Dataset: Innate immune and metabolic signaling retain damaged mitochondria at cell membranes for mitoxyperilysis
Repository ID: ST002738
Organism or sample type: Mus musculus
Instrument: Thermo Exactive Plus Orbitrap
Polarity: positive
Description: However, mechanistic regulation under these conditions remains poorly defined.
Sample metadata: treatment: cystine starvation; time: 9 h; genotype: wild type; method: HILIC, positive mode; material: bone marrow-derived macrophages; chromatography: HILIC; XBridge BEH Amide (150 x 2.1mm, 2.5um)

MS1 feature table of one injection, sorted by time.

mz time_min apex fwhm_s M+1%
269.0446 16.66 3.8e5 39 -
852.9704 16.66 3.6e5 23 -
268.9482 16.66 3.3e5 7 -
105.0035 16.66 2.3e5 14 -
638.5117 16.70 9.0e5 41 -
372.1106 16.70 7.1e5 11 -
584.9821 16.70 6.9e5 36 -
700.1214 16.70 3.7e5 11 -
618.1192 16.70 3.4e5 9 -
718.9761 16.70 3.4e5 30 -
791.4931 16.70 3.3e5 16 -
359.9591 16.70 2.9e5 32 -
800.9791 16.70 2.6e5 14 -
418.9878 16.74 1.6e6 182 -
867.5149 16.74 7.2e5 14 -
169.9856 16.74 5.5e5 14 -
579.9996 16.74 5.5e5 11 -
636.9741 16.74 5.4e5 18 -
104.9637 16.74 4.5e5 54 -
596.4746 16.74 2.4e5 34 -
646.0072 16.78 3.3e6 11 13
728.0097 16.78 2.2e6 11 16
810.0123 16.78 2.0e6 9 -
500.9913 16.78 1.6e6 97 -
892.0149 16.78 1.2e6 9 -
826.5151 16.78 7.0e5 9 52
744.5116 16.78 6.8e5 9 -
785.5126 16.78 6.2e5 9 -
333.9907 16.78 4.8e5 11 -
677.9743 16.78 4.3e5 36 -
155.9865 16.78 4.1e5 7 -
662.0015 16.78 3.3e5 11 -
795.5074 16.78 3.2e5 16 -
531.0011 16.78 3.2e5 7 -
268.9504 16.78 2.9e5 14 -
257.1717 16.78 2.8e5 59 -
84.1234 16.78 2.7e5 25 -
146.0187 16.81 1.4e6 198 -
269.1145 16.81 7.5e5 25 -
844.5200 16.81 6.2e5 32 -
